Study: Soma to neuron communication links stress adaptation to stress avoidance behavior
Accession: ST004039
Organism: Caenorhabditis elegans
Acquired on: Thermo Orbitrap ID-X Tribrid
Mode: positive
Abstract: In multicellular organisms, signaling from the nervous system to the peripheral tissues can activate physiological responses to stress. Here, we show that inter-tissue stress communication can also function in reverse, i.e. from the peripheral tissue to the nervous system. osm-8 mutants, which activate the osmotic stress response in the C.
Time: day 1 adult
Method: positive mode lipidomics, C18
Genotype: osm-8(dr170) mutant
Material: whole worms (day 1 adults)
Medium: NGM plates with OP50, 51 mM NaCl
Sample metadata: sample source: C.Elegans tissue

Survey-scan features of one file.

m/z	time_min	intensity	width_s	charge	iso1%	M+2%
548.3063	4.83	9.6e4	312	-	-	-
798.5281	4.85	5.2e5	14	1	61	-
385.1833	4.85	3.4e5	18	-	-	-
708.9530	4.85	3.1e5	8	2	113	-
397.1832	4.85	2.9e5	15	-	-	-
339.1413	4.85	2.6e5	14	-	-	-
425.2145	4.85	2.1e5	20	-	-	-
454.2646	4.85	2.1e5	56	-	-	-
345.1519	4.85	2.0e5	12	-	-	-
383.1676	4.85	2.0e5	20	-	-	-
459.2200	4.85	1.9e5	14	-	-	-
297.1306	4.85	1.8e5	11	-	-	-
506.2957	4.85	1.6e5	284	-	-	-
762.5280	4.85	1.6e5	11	-	-	-
310.2352	4.85	1.6e5	6	-	-	-
313.1630	4.85	1.5e5	44	-	-	-
411.1989	4.85	1.5e5	12	-	-	-
457.2410	4.85	1.5e5	17	-	-	-
844.5704	4.85	1.4e5	33	-	-	-
427.1937	4.85	1.4e5	8	-	-	-
840.5154	4.85	1.4e5	14	-	-	-
810.4914	4.85	1.3e5	14	-	-	-
315.1802	4.85	1.3e5	85	-	-	-
379.1726	4.85	1.2e5	6	-	-	-
467.2603	4.85	1.2e5	8	-	-	-
395.1675	4.85	1.2e5	8	-	-	-
417.2595	4.85	1.1e5	20	-	-	-
320.1703	4.85	1.1e5	56	-	-	-
366.2121	4.85	1.1e5	73	-	-	-
295.1515	4.85	1.1e5	20	-	-	-
1171.7466	4.85	1.1e5	12	2	105	-
324.2016	4.85	1.1e5	97	-	-	-
351.1779	4.85	1.1e5	113	-	-	-
279.1201	4.85	1.1e5	61	-	-	-
441.2464	4.85	1.0e5	53	-	-	-
477.2801	4.85	1.0e5	15	-	-	-
281.0995	4.85	1.0e5	17	-	-	-
440.4461	4.85	9.8e4	50	-	-	-
1183.7127	4.88	6.0e5	8	1	82	57
380.2278	4.88	5.3e5	158	-	-	-
592.3595	4.88	4.7e5	8	2	68	-
449.3374	4.88	3.8e5	12	1	32	-
295.1151	4.88	3.6e5	9	-	-	-
341.1570	4.88	3.3e5	11	-	-	-
320.2067	4.88	3.1e5	333	-	-	-
357.1520	4.88	3.0e5	8	-	-	-
329.1569	4.88	2.9e5	24	-	-	-
810.5275	4.88	2.8e5	35	1	56	-
353.1570	4.88	2.8e5	12	-	-	-
462.2696	4.88	2.5e5	301	-	-	-
378.2485	4.88	2.5e5	163	-	-	-
455.2252	4.88	2.5e5	11	-	-	-
381.1884	4.88	2.5e5	11	-	-	-
443.2251	4.88	2.5e5	14	-	-	-
283.1150	4.88	2.4e5	12	-	-	-
399.1989	4.88	2.3e5	17	-	-	-
415.1937	4.88	2.3e5	11	-	-	-
441.2095	4.88	2.2e5	14	-	-	-
323.1464	4.88	2.2e5	18	-	-	-
367.1727	4.88	2.2e5	14	-	-	-
394.2434	4.88	2.1e5	155	-	-	-
311.1462	4.88	2.0e5	29	-	-	-
401.1781	4.88	2.0e5	9	-	-	-
383.2044	4.88	1.9e5	14	-	-	-
327.1413	4.88	1.8e5	40	-	-	-
430.2434	4.88	1.8e5	140	-	-	-
466.2645	4.88	1.8e5	151	-	-	-
369.1883	4.88	1.7e5	56	-	-	-
369.1520	4.88	1.6e5	9	-	-	-
403.1938	4.88	1.6e5	21	-	-	-
309.1308	4.88	1.6e5	12	-	-	-
274.2740	4.88	1.5e5	53	-	-	-
377.2285	4.88	1.5e5	12	-	-	-
471.2201	4.88	1.5e5	21	-	-	-
439.2300	4.88	1.5e5	18	-	-	-
437.2868	4.88	1.5e5	23	-	-	-
346.1860	4.88	1.5e5	233	-	-	-
387.1993	4.88	1.5e5	29	-	-	-
499.2514	4.88	1.5e5	17	-	-	-
337.1621	4.88	1.4e5	17	-	-	-
343.1731	4.88	1.4e5	17	-	-	-
355.1728	4.88	1.4e5	14	-	-	-
267.1199	4.88	1.4e5	68	-	-	-
431.1887	4.88	1.4e5	15	-	-	-
385.2216	4.88	1.4e5	73	-	-	-
419.1886	4.88	1.4e5	8	-	-	-
513.2669	4.88	1.3e5	30	-	-	-
427.2299	4.88	1.3e5	18	-	-	-
457.2045	4.88	1.3e5	11	-	-	-
325.1620	4.88	1.3e5	30	-	-	-
515.2463	4.88	1.2e5	9	-	-	-
473.2358	4.88	1.2e5	8	-	-	-
550.3220	4.88	1.2e5	256	-	-	-
338.2173	4.88	1.2e5	15	-	-	-
781.8346	4.88	1.2e5	15	3	92	-
423.1988	4.88	1.1e5	18	-	-	-
488.2852	4.88	1.1e5	245	-	-	-
278.1597	4.88	1.1e5	335	-	-	-
327.1800	4.88	1.1e5	251	-	-	-
332.1703	4.88	1.1e5	452	-	-	-
501.2672	4.88	1.1e5	15	-	-	-
451.2649	4.88	1.1e5	15	-	-	-
395.2040	4.88	1.1e5	14	-	-	-
365.1936	4.88	1.1e5	14	-	-	-
508.2751	4.88	1.1e5	53	-	-	-
381.1519	4.88	1.1e5	6	-	-	-
371.2063	4.88	1.1e5	17	-	-	-
367.2101	4.88	1.0e5	40	-	-	-
439.1938	4.88	1.0e5	14	-	-	-
511.2515	4.88	1.0e5	6	-	-	-
453.2096	4.88	1.0e5	20	-	-	-
490.2645	4.88	9.9e4	316	-	-	-
438.2332	4.88	9.7e4	131	-	-	-
521.2906	4.90	7.1e5	8	1	29	69
455.3343	4.90	1.6e5	6	-	-	-
422.2384	4.90	1.6e5	230	-	-	-
382.2434	4.90	1.2e5	225	-	-	-
402.3941	4.93	9.2e5	8	1	26	-
357.3363	4.93	8.5e5	6	1	21	-
279.3046	4.93	8.4e5	6	1	27	-
297.3151	4.93	4.6e5	6	-	-	-
339.3257	4.93	4.3e5	8	-	-	-
552.4025	4.93	1.7e5	5	-	-	-
417.2900	4.93	1.5e5	9	-	-	-
888.5963	4.93	1.3e5	18	-	-	-
324.3260	4.93	1.2e5	6	-	-	-
295.2995	4.96	7.7e5	9	1	24	-
432.3318	4.96	4.3e5	59	1	24	-
355.3207	4.96	3.3e5	6	-	-	-
400.3785	4.96	3.2e5	6	-	-	-
766.5008	4.96	1.3e5	8	-	-	-
744.5173	4.96	1.1e5	47	-	-	-
284.2947	4.98	8.0e5	8	1	17	-
360.2320	4.98	2.8e5	6	-	-	-
862.5587	4.98	2.3e5	29	1	60	-
1087.1736	4.98	1.1e5	14	2	134	-
816.5748	5.01	6.5e5	23	-	-	-
366.3729	5.01	4.8e5	6	-	-	-
480.3447	5.01	2.4e5	6	-	-	-
261.1485	5.01	1.5e5	62	-	-	-
412.4148	5.03	4.4e5	8	-	-	-
844.5482	5.03	2.5e5	32	-	-	-
784.5490	5.03	1.0e5	11	-	-	-
788.5435	5.06	3.3e5	27	1	45	-
529.3441	5.08	1.7e5	6	-	-	-
414.2846	5.08	1.0e5	228	-	-	-
870.5848	5.11	1.5e5	35	-	-	-
858.5850	5.11	1.2e5	18	-	-	-
482.3604	5.13	3.2e5	6	-	-	-
824.5438	5.16	5.7e5	11	1	50	-
806.5334	5.16	3.9e5	11	1	54	-
790.5229	5.16	1.6e5	11	-	-	-
450.3575	5.16	1.6e5	68	-	-	-
845.5518	5.16	1.4e5	44	-	-	-
820.5701	5.16	1.0e5	12	-	-	-
744.4321	5.18	8.4e5	9	1	50	14
716.4006	5.18	7.4e5	9	1	49	-
776.5437	5.18	3.2e5	17	1	44	-
823.2070	5.18	2.4e5	18	3	145	-
618.1587	5.18	1.7e5	12	-	-	-
721.3563	5.18	1.5e5	8	-	-	-
768.5171	5.18	1.0e5	53	1	66	-
766.8245	5.21	4.5e5	9	3	131	-
1149.7336	5.21	4.4e5	9	1	96	-
377.2661	5.21	3.6e5	8	-	-	-
757.4269	5.21	3.4e5	9	1	45	-
868.5692	5.21	2.4e5	61	1	51	-
617.9079	5.21	2.3e5	11	2	52	-
575.3703	5.21	2.0e5	6	2	101	-
1234.3068	5.21	1.4e5	9	2	156	-
617.6571	5.21	1.3e5	21	-	-	-
786.4785	5.21	1.2e5	6	-	-	-
460.2539	5.21	1.1e5	259	-	-	-
400.3420	5.23	4.1e5	8	-	-	-
512.3944	5.23	4.0e5	6	-	-	-
1151.2386	5.23	2.2e5	9	-	-	-
824.2103	5.26	1.8e5	17	-	-	-
746.4963	5.26	1.7e5	17	-	-	-
885.5679	5.26	1.2e5	27	-	-	-
346.2587	5.26	1.1e5	99	-	-	-
866.5537	5.28	3.2e5	11	1	64	-
758.5325	5.28	2.2e5	11	1	60	-
464.3731	5.28	2.1e5	47	-	-	-
797.5516	5.28	1.6e5	41	-	-	-
850.5588	5.28	1.0e5	14	-	-	-
418.2798	5.31	2.5e5	342	-	-	-
412.3784	5.34	9.1e5	6	1	26	-
772.5121	5.34	3.2e5	12	-	-	-
368.4249	5.34	1.9e5	18	-	-	-
274.2012	5.34	9.7e4	278	-	-	-
819.0242	5.39	2.3e5	9	2	109	-
770.5329	5.39	1.9e5	36	-	-	-
437.2867	5.39	1.1e5	14	-	-	-
767.1592	5.41	6.6e5	6	-	-	-
1150.2352	5.41	5.7e5	8	-	-	-
782.5326	5.41	3.0e5	12	1	48	-
575.6213	5.41	2.6e5	6	-	-	-
826.5592	5.41	2.4e5	14	-	-	-
576.3738	5.41	1.1e5	38	-	-	-
794.5325	5.44	2.2e5	15	1	50	-
